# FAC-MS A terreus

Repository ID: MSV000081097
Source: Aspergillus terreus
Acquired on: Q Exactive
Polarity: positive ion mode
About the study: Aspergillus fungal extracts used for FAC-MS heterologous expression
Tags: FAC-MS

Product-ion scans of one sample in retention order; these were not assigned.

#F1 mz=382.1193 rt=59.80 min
95.0498 (227)
105.0340 (9999)
106.0374 (523)
106.0656 (235)
134.0603 (3764)
233.0710 (248)
249.0662 (8998)
250.0696 (1005)
338.1285 (418)
364.1079 (1039)
382.1189 (3300)

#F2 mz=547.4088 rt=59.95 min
102.9854 (247)
120.9958 (428)
154.0842 (576)
196.0947 (384)
253.1521 (189)
309.1790 (926)
310.1818 (139)
388.3196 (280)
416.3148 (395)
434.3254 (2566)
435.3290 (413)
491.3834 (654)
492.3871 (124)
547.4090 (9999)

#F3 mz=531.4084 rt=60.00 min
57.0708 (1175)
69.0707 (533)
71.0863 (1099)
73.0292 (2093)
77.0063 (527)
83.0862 (355)
85.1019 (819)
97.1019 (515)
105.0010 (9999)
111.1173 (243)

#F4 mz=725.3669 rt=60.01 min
199.9922 (242)
332.1380 (854)
376.1291 (1789)
404.1238 (3396)
405.1273 (259)
419.1469 (1538)
463.1371 (9999)
464.1408 (1212)
548.4130 (857)
601.0134 (223)
617.3644 (247)
647.3740 (274)
716.3063 (234)
725.3662 (1490)

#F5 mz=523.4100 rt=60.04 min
69.0707 (519)
72.0816 (5966)
86.0971 (5009)
123.1172 (433)
132.1022 (1832)
186.1491 (1001)
219.2112 (452)
293.2475 (549)
346.3100 (2267)
347.3144 (475)
364.3208 (9999)
365.3251 (1736)
392.3169 (955)
410.3272 (658)

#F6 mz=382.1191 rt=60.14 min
77.0393 (240)
95.0498 (300)
105.0340 (9999)
106.0374 (393)
106.0656 (238)
134.0603 (3684)
233.0717 (248)
249.0661 (8949)
250.0699 (871)
338.1287 (551)
364.1080 (1131)
382.1189 (3122)

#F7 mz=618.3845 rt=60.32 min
107.0861 (157)
280.1812 (155)
296.1585 (152)
430.3044 (519)
476.3101 (810)
492.4862 (163)
501.3422 (887)
510.5382 (196)
529.3359 (159)
547.3472 (5112)
548.3497 (738)
556.3083 (164)
600.2340 (154)
618.3840 (9999)

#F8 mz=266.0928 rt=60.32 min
225.0661 (1279)
249.0661 (9999)
250.0698 (737)
266.0927 (4502)

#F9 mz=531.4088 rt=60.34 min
57.0708 (1176)
58.9959 (222)
69.0707 (589)
71.0863 (1071)
73.0292 (1766)
77.0063 (521)
83.0863 (272)
85.1019 (648)
97.1018 (542)
105.0010 (9999)
106.0044 (211)
111.1173 (255)

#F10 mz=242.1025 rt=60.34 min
183.1384 (242)
199.1308 (2058)
200.1342 (6108)
200.2012 (428)
201.1353 (809)
210.0764 (9999)
211.0797 (665)
225.0661 (745)

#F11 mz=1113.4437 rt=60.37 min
387.0668 (3637)
388.0746 (9999)
389.0821 (6064)
390.0901 (8153)
391.0616 (4419)
392.1066 (2427)
405.0771 (1907)
406.0849 (2986)
408.1015 (3088)
419.0563 (2038)
421.0728 (1649)
424.0964 (4997)
425.1025 (1983)
426.1128 (2459)

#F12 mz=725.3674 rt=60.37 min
332.1379 (629)
376.1283 (1478)
377.1313 (271)
403.1154 (236)
404.1238 (2820)
405.1272 (526)
419.1468 (1238)
420.1516 (234)
463.1373 (9999)
464.1409 (1783)
647.4109 (201)
725.3669 (1244)

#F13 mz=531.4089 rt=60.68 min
57.0708 (1183)
58.9959 (245)
69.0707 (571)
71.0863 (1114)
73.0292 (1671)
77.0063 (468)
83.0863 (323)
85.1019 (716)
97.1018 (547)
105.0010 (9999)
111.1173 (214)

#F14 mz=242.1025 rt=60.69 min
109.1016 (253)
123.0808 (281)
183.1383 (375)
199.1305 (1160)
200.1340 (6679)
201.1364 (1006)
210.0763 (9999)
211.0795 (465)
225.0660 (1052)

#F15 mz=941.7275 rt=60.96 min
69.0707 (1564)
73.0292 (890)
83.0863 (1011)
105.0010 (8046)
173.0964 (2829)
175.1121 (2330)
191.1069 (9999)
213.1281 (1233)
215.1438 (997)
267.1750 (544)
323.2370 (577)
393.3157 (5683)
394.3203 (540)
411.3266 (4934)

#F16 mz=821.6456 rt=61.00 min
69.0707 (1660)
83.0863 (596)
173.0964 (2531)
175.1120 (1822)
191.1069 (9999)
213.1277 (653)
215.1434 (1164)
231.1384 (436)
267.1748 (388)
323.2359 (507)
393.3156 (5414)
394.3198 (704)
411.3266 (4689)
412.3302 (626)

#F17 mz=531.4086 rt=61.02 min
57.0708 (1053)
58.9959 (209)
69.0707 (547)
71.0864 (1147)
73.0292 (1753)
77.0064 (492)
83.0863 (326)
85.1019 (826)
97.1018 (485)
105.0011 (9999)
111.1173 (219)
531.4061 (286)

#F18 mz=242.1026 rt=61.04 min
95.0861 (268)
123.0809 (294)
183.1390 (207)
199.1306 (1086)
200.1342 (4045)
201.1349 (584)
210.0764 (9999)
211.0799 (549)
225.0663 (851)

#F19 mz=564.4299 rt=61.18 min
57.0708 (649)
69.0707 (356)
71.0863 (674)
73.0292 (379)
74.9908 (373)
85.1020 (353)
86.0972 (546)
97.1018 (454)
102.9854 (3850)
111.1173 (327)
120.9958 (9999)
193.0168 (1001)
299.1105 (327)
309.2792 (462)

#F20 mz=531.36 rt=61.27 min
55.0188 (218)
57.0708 (1106)
69.0707 (571)
71.0863 (1181)
73.0292 (1759)
77.0064 (517)
83.0862 (308)
85.1019 (720)
89.0063 (232)
97.1018 (495)
105.0010 (9999)
111.1173 (206)
531.3538 (209)

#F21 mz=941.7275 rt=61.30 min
69.0707 (1621)
71.0863 (734)
73.0291 (631)
83.0863 (679)
85.1019 (660)
105.0010 (6855)
173.0964 (2783)
175.1118 (1780)
191.1069 (9999)
213.1276 (680)
215.1432 (1213)
323.2366 (707)
393.3156 (5283)
411.3267 (4763)

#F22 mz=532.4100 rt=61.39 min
55.0187 (387)
57.0708 (1111)
69.0707 (512)
71.0863 (1154)
73.0292 (1831)
77.0063 (574)
85.1019 (809)
89.0062 (463)
97.1017 (550)
105.0010 (9999)
106.0043 (564)
106.9968 (417)
115.0216 (591)
143.0163 (541)

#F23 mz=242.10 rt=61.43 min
95.0863 (255)
199.1307 (1168)
200.1341 (4470)
200.2009 (228)
201.1363 (704)
210.0764 (9999)
211.0802 (684)
225.0662 (1114)

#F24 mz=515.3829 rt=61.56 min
55.0188 (166)
86.0972 (53)
89.0063 (197)
115.0218 (270)
140.0685 (1543)
143.0164 (199)
298.2513 (184)
398.3043 (204)
402.2983 (69)
416.3147 (1892)
417.3179 (215)
515.3832 (9999)

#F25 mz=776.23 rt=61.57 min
73.0476 (5991)
91.0580 (3601)
149.0452 (2597)
167.0560 (1415)
223.0638 (3274)
225.0428 (1682)
268.9788 (1958)
281.0519 (2322)
285.0101 (6860)
299.0621 (5893)
341.0178 (2673)
355.0700 (9999)
356.0713 (1660)
359.0283 (6259)

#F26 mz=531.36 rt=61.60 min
57.0708 (964)
58.9959 (218)
69.0707 (586)
71.0864 (1092)
73.0292 (1821)
77.0064 (551)
83.0863 (287)
85.1019 (779)
89.0063 (281)
97.1019 (464)
105.0011 (9999)
111.1174 (233)
115.0218 (242)
531.3557 (392)

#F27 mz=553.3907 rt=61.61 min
59.0613 (2115)
60.0565 (342)
60.0817 (809)
81.0706 (314)
86.0971 (861)
95.0861 (478)
109.1017 (346)
121.1015 (281)
123.1172 (298)
199.1310 (1135)
263.1985 (771)
313.1807 (9999)
314.1839 (945)
553.3891 (818)

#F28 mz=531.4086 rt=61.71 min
55.0187 (214)
57.0708 (1025)
58.9959 (220)
69.0707 (565)
71.0863 (1053)
73.0292 (1725)
77.0063 (517)
83.0862 (317)
85.1019 (702)
89.0062 (296)
97.1018 (442)
105.0010 (9999)
111.1172 (249)
115.0216 (314)

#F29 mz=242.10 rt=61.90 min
57.0708 (209)
81.0706 (314)
95.0862 (308)
123.0807 (329)
183.1382 (211)
199.1306 (782)
200.1340 (3657)
201.1361 (203)
210.0763 (9999)
211.0800 (649)
225.0661 (904)

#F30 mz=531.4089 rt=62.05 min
57.0708 (981)
58.9959 (246)
69.0707 (581)
71.0863 (1211)
73.0292 (1799)
77.0063 (601)
83.0863 (302)
85.1019 (720)
89.0062 (221)
97.1017 (525)
105.0010 (9999)
111.1173 (251)
115.0216 (255)
143.0164 (228)

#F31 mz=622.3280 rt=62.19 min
77.0393 (229)
95.0497 (403)
105.0339 (9999)
106.0372 (473)
130.1592 (245)
143.0491 (243)
160.0755 (282)
188.0707 (1770)
249.0660 (6049)
250.0694 (489)
364.1081 (312)
436.1297 (2627)
437.1328 (504)

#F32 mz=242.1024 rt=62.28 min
95.0861 (219)
103.0760 (242)
109.1017 (234)
130.1593 (280)
199.1310 (641)
200.1341 (2978)
201.1360 (556)
210.0763 (9999)
211.0799 (598)
225.0659 (1200)

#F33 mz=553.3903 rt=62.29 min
59.0613 (825)
72.0816 (4099)
86.0971 (2481)
95.0861 (483)
109.1018 (497)
123.1172 (420)
132.1023 (1272)
277.2523 (668)
313.1810 (9999)
314.1838 (496)
348.3260 (1202)
350.3419 (1511)
376.3207 (507)
449.0919 (464)

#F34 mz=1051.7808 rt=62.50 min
376.3218 (218)
529.3992 (776)
530.4013 (783)
531.4075 (256)
543.4134 (824)
544.4171 (1089)
545.3717 (9999)
546.3749 (1124)

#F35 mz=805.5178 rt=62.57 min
154.0842 (680)
299.1104 (890)
416.3148 (1016)
529.3983 (9999)
530.4017 (1294)

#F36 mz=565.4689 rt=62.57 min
59.0612 (9999)
60.0565 (1089)
60.0816 (611)
102.9854 (1042)
120.9957 (2359)

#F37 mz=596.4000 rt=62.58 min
72.0815 (7641)
86.0971 (4289)
154.0839 (570)
161.0923 (478)
185.1289 (1172)
185.1650 (554)
196.1695 (803)
224.1650 (2075)
242.1747 (1809)
295.2379 (1489)
323.2326 (2179)
341.2431 (2311)
416.3127 (931)
529.3983 (9999)

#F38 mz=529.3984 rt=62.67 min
154.0840 (1831)
155.0873 (64)
298.2507 (164)
398.3034 (227)
416.3142 (2654)
417.3176 (435)
529.3979 (9999)

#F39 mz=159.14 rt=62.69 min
59.0501 (9999)
72.9375 (222)
95.0864 (314)
101.0603 (1081)
102.0919 (387)
107.9292 (221)
134.8917 (206)

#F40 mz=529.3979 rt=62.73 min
57.0708 (693)
69.0706 (307)
71.0863 (561)
73.0292 (848)
105.0010 (4462)
154.0840 (7431)
155.0873 (2268)
298.2510 (266)
299.2541 (662)
398.3030 (331)
399.3069 (741)
416.3138 (2396)
417.3175 (9999)
418.3208 (3225)

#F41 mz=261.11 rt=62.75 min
52.0462 (1189)
60.9879 (1631)
60.9896 (1429)
69.0706 (1562)
78.0371 (1929)
79.9620 (1383)
87.0657 (1414)
130.0267 (1381)
138.8186 (1547)
178.1702 (1584)
181.9530 (1715)
185.2086 (2082)
253.9225 (1860)
261.1100 (9999)

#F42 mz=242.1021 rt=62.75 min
130.1595 (213)
199.1306 (752)
200.1343 (2849)
201.1361 (700)
210.0765 (9999)
211.0796 (787)
225.0664 (1297)

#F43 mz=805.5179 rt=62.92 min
154.0840 (814)
299.1107 (1143)
416.3139 (774)
529.3984 (9999)
530.4015 (1435)

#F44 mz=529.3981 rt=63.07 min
154.0840 (1816)
155.0874 (71)
298.2505 (173)
398.3039 (232)
416.3144 (2450)
417.3174 (390)
529.3982 (9999)

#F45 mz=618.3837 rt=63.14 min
63.9956 (372)
159.9455 (438)
169.9113 (384)
198.8008 (373)
325.2169 (367)
429.7316 (382)
447.1950 (380)
458.3003 (393)
470.3942 (370)
476.3108 (535)
501.3426 (474)
547.3477 (5175)
548.3501 (1327)
618.3835 (9999)

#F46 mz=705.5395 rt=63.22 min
154.0842 (626)
175.1121 (2927)
176.1156 (649)
416.3138 (805)
529.3984 (9999)
530.4022 (1629)

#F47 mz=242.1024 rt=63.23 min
57.0708 (278)
95.0863 (246)
121.1010 (278)
130.1593 (289)
183.1017 (206)
183.1385 (285)
199.1311 (384)
200.1344 (1339)
210.0764 (9999)
211.0796 (698)
225.0665 (997)

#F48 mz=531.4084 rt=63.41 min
55.0187 (208)
57.0708 (1311)
69.0707 (548)
71.0863 (1055)
73.0292 (1581)
77.0063 (604)
83.0862 (285)
85.1019 (693)
97.1018 (493)
105.0010 (9999)
111.1173 (286)
154.0841 (320)
417.3178 (346)
531.4053 (807)

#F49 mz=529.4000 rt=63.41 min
69.0706 (73)
109.0434 (64)
149.9995 (61)
154.0841 (1787)
164.1337 (76)
220.0998 (76)
261.7252 (66)
298.2500 (91)
398.3021 (165)
416.3146 (2480)
417.3185 (301)
423.2621 (74)
475.5781 (85)
529.3983 (9999)

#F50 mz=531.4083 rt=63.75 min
55.0187 (223)
57.0708 (1172)
69.0707 (573)
71.0863 (1179)
73.0292 (1623)
77.0063 (511)
83.0863 (302)
85.1019 (768)
97.1018 (471)
105.0010 (9999)
111.1174 (244)
531.4051 (347)

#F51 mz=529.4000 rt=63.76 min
154.0841 (1710)
298.2513 (178)
398.3030 (181)
416.3145 (2568)
417.3184 (455)
529.3985 (9999)

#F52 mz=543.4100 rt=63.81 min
108.9189 (159)
154.0840 (2325)
216.0523 (149)
292.2475 (189)
298.2505 (261)
356.7852 (163)
359.0580 (153)
366.1603 (152)
380.0878 (160)
390.8482 (164)
430.3302 (3027)
431.3335 (306)
526.1348 (155)
543.4137 (9999)

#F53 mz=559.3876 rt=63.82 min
61.0007 (907)
61.0033 (1258)
163.0767 (822)
190.9007 (922)
200.2271 (822)
200.8129 (805)
228.8931 (925)
259.3201 (849)
262.9875 (1033)
294.9698 (871)
438.0004 (947)
449.4266 (1265)
455.9783 (976)
559.3881 (9999)

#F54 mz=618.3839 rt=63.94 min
75.9115 (687)
90.0048 (585)
217.8353 (544)
272.7828 (581)
294.0247 (558)
324.8432 (623)
329.2414 (599)
354.7102 (560)
395.7754 (796)
427.6703 (702)
476.3076 (839)
547.3484 (5922)
553.7071 (720)
618.3835 (9999)

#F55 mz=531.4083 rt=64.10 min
55.0187 (227)
57.0708 (1200)
58.9959 (226)
69.0707 (476)
71.0863 (991)
73.0292 (1490)
77.0063 (555)
83.0863 (284)
85.1019 (720)
97.1018 (489)
105.0010 (9999)
111.1173 (230)
417.3172 (224)
531.4066 (413)

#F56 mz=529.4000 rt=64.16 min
95.8726 (196)
152.9558 (219)
154.0842 (1498)
180.8051 (202)
181.2213 (218)
191.0633 (200)
234.0439 (206)
236.0613 (218)
267.8195 (275)
330.8045 (210)
345.9550 (236)
398.3006 (280)
416.3147 (2776)
529.3983 (9999)

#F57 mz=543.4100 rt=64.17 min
59.0900 (205)
79.9502 (243)
93.1129 (214)
125.1544 (262)
148.1864 (253)
154.0841 (2284)
244.8190 (264)
254.8617 (258)
304.8010 (293)
387.0599 (292)
412.2671 (308)
430.3308 (1715)
431.3338 (418)
543.4139 (9999)

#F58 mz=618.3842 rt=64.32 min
68.0428 (406)
98.9131 (372)
103.0573 (360)
187.1897 (404)
190.8239 (389)
200.7669 (373)
203.7794 (337)
204.8105 (435)
294.9163 (433)
422.8172 (378)
464.3580 (428)
547.3482 (6576)
548.3512 (534)
618.3849 (9999)

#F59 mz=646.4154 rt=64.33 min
50.0577 (475)
66.9449 (361)
95.0862 (803)
141.9877 (487)
202.1336 (505)
232.2086 (462)
309.1833 (426)
357.1905 (464)
575.3784 (3506)
646.4163 (9999)

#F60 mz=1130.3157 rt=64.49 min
91.0580 (3672)
149.0450 (9999)
167.0555 (3598)
221.0846 (8671)
225.0432 (7612)
239.0950 (8334)
281.0511 (4265)
285.0098 (4592)
299.0619 (9784)
300.0627 (2766)
341.0177 (3164)
355.0690 (5683)
359.0276 (8949)
360.0286 (3576)

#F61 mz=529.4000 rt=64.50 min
75.9322 (93)
83.0862 (120)
123.0807 (92)
154.0840 (1715)
167.8838 (112)
209.1738 (107)
260.0161 (95)
298.2499 (123)
314.0486 (103)
381.9991 (94)
402.0904 (100)
416.3139 (2109)
417.3168 (404)
529.3978 (9999)

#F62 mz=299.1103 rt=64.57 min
76.0403 (227)
85.0128 (180)
109.1017 (203)
115.0751 (201)
136.0776 (196)
151.9437 (210)
159.9082 (189)
211.0578 (1149)
271.0791 (1092)
299.1103 (9999)

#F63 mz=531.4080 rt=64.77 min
57.0708 (1185)
69.0707 (514)
71.0863 (1220)
73.0292 (1767)
77.0063 (568)
83.0862 (243)
85.1019 (721)
89.0062 (216)
97.1018 (532)
105.0010 (9999)

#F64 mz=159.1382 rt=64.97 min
59.0500 (9999)
60.0533 (406)
117.9599 (1365)
159.1383 (243)

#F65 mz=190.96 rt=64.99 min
106.9050 (336)
108.9047 (8642)
147.9311 (218)
149.0235 (1512)
149.9309 (9999)
167.9415 (400)

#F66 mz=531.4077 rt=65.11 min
57.0708 (841)
58.9959 (228)
69.0707 (527)
71.0863 (1103)
73.0292 (1728)
77.0063 (549)
83.0862 (252)
85.1019 (725)
97.1018 (463)
105.0010 (9999)
111.1173 (264)

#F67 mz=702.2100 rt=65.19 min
73.0476 (6274)
91.0580 (4741)
149.0449 (3171)
167.0558 (763)
223.0637 (5424)
225.0441 (1461)
268.9785 (1943)
281.0516 (2406)
285.0095 (5771)
299.0621 (4804)
341.0176 (3278)
355.0698 (9999)
359.0283 (6030)
360.0289 (867)

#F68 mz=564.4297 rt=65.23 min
57.0708 (459)
69.0707 (339)
71.0864 (547)
73.0293 (365)
74.9907 (377)
85.1019 (374)
97.1017 (324)
102.9854 (4563)
111.1174 (377)
120.9958 (9999)
193.0171 (1039)

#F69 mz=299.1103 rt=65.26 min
76.0880 (242)
107.0983 (298)
150.1546 (310)
179.1326 (311)
211.0581 (1682)
222.1337 (300)
258.2438 (292)
271.0797 (632)
299.1106 (9999)

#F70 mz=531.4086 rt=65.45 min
57.0708 (731)
58.9959 (237)
69.0707 (508)
71.0863 (1014)
73.0292 (1656)
77.0063 (566)
83.0862 (263)
85.1019 (705)
97.1018 (456)
105.0010 (9999)
106.0043 (202)
111.1173 (241)

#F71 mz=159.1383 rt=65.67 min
59.0501 (9999)
60.0534 (275)
95.0861 (270)
102.0919 (419)
117.9600 (789)

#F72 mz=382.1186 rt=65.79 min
105.0341 (9999)
134.0603 (3903)
249.0664 (9027)
250.0696 (593)
338.1288 (278)
364.1081 (1122)
382.1190 (3181)

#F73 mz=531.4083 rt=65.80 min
55.0188 (218)
57.0708 (1284)
58.9959 (206)
69.0707 (579)
71.0864 (1196)
73.0292 (1632)
77.0063 (499)
83.0863 (233)
85.1019 (701)
97.1018 (493)
105.0010 (9999)
111.1175 (245)

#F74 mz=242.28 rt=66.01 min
57.0708 (2677)
71.0863 (3366)
130.1592 (4887)
174.9424 (2957)
210.0763 (9999)
211.0797 (1027)

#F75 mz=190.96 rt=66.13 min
106.9050 (256)
108.9047 (8852)
149.0236 (2024)
149.9310 (9999)
150.0270 (239)
167.9416 (407)

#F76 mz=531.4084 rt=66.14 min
57.0708 (968)
58.9959 (212)
69.0707 (530)
71.0863 (1142)
73.0292 (1683)
77.0063 (615)
83.0862 (283)
85.1019 (754)
97.1017 (442)
105.0010 (9999)
111.1173 (269)

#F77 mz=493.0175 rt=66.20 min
59.9911 (1114)
65.0735 (303)
72.0816 (567)
73.0572 (240)
88.0222 (3549)
116.0533 (9999)
161.9549 (289)
324.0257 (278)
334.3105 (320)
392.0920 (540)
410.1030 (331)
431.1906 (287)
465.8214 (275)
493.0174 (3593)

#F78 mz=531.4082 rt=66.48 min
57.0707 (1077)
58.9958 (220)
69.0706 (514)
71.0863 (1050)
73.0291 (1710)
77.0062 (573)
83.0862 (282)
85.1018 (740)
97.1017 (474)
105.0009 (9999)
111.1172 (271)

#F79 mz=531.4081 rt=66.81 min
55.0187 (215)
57.0708 (1112)
58.9959 (216)
69.0707 (550)
71.0863 (1146)
73.0292 (1694)
77.0063 (571)
83.0863 (239)
85.1019 (881)
97.1018 (446)
105.0010 (9999)
106.0043 (237)
111.1173 (224)

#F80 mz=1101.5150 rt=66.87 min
548.2091 (798)
662.2412 (366)
663.2493 (236)
713.3035 (319)
731.3132 (3557)
732.3173 (577)
749.3240 (9999)
750.3273 (2041)

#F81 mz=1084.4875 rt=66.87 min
313.1812 (1255)
477.1224 (377)
546.1931 (370)
548.2085 (1294)
553.3903 (311)
564.2045 (283)
662.2424 (646)
675.2511 (283)
713.3039 (882)
714.3058 (515)
731.3129 (4091)
732.3157 (986)
749.3243 (9999)
750.3272 (2272)

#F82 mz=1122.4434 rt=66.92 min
105.0009 (1539)
401.0359 (325)
402.1063 (273)
449.2628 (255)
449.3650 (366)
449.3965 (307)
480.3381 (310)
492.0958 (272)
590.7355 (323)
647.3065 (319)
787.2747 (328)
812.2753 (536)
987.4661 (328)
1122.4449 (9999)

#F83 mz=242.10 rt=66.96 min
123.0807 (204)
199.1306 (532)
200.1342 (2242)
201.1358 (401)
210.0764 (9999)
211.0801 (669)
225.0663 (704)

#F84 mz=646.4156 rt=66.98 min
59.0612 (245)
75.9937 (154)
86.0971 (638)
95.0859 (201)
458.3370 (273)
478.2292 (258)
504.3416 (911)
529.3723 (1218)
557.3674 (218)
560.0972 (164)
575.3784 (4677)
576.3786 (918)
642.0673 (160)
646.4159 (9999)

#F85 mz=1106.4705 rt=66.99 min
105.0007 (211)
494.3424 (193)
574.1879 (628)
731.3161 (687)
749.3258 (1189)
751.3326 (198)
771.3062 (2988)
772.3130 (590)
785.3218 (1418)
796.3037 (1671)
797.3005 (499)
966.5729 (187)
1010.2672 (198)
1106.4702 (9999)

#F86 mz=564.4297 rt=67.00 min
57.0708 (521)
59.0612 (1218)
69.0707 (256)
71.0863 (464)
73.0292 (262)
74.9907 (275)
83.0862 (264)
85.1019 (237)
86.0972 (212)
97.1018 (486)
102.9853 (3950)
107.9674 (300)
120.9957 (9999)
193.0166 (660)

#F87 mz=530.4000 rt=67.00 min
57.0708 (1174)
58.9959 (258)
69.0707 (515)
71.0864 (1160)
73.0292 (1763)
77.0064 (550)
83.0863 (266)
85.1019 (724)
97.1018 (476)
105.0010 (9999)
111.1174 (283)
154.0840 (420)
416.3148 (410)
530.4016 (992)

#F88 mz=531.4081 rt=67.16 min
57.0708 (1085)
58.9959 (203)
69.0707 (547)
71.0864 (1141)
73.0292 (1795)
77.0064 (482)
83.0863 (325)
85.1019 (668)
97.1018 (508)
105.0011 (9999)
111.1173 (234)
531.4080 (250)

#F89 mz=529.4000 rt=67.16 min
59.0612 (209)
81.0706 (57)
102.0918 (54)
104.1074 (68)
154.0840 (1667)
298.2504 (72)
398.3034 (182)
416.3142 (2279)
417.3172 (397)
464.3486 (51)
529.3979 (9999)

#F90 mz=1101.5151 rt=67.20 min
546.1921 (207)
548.2089 (904)
662.2431 (406)
713.3029 (358)
731.3132 (3530)
732.3163 (641)
749.3238 (9999)
750.3271 (1921)

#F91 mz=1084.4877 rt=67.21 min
313.1806 (293)
477.1236 (341)
530.1989 (299)
546.1915 (321)
548.2087 (1479)
647.2201 (270)
662.2422 (548)
663.2496 (250)
675.2488 (234)
713.3036 (513)
731.3129 (3967)
732.3161 (790)
749.3239 (9999)
750.3273 (1749)
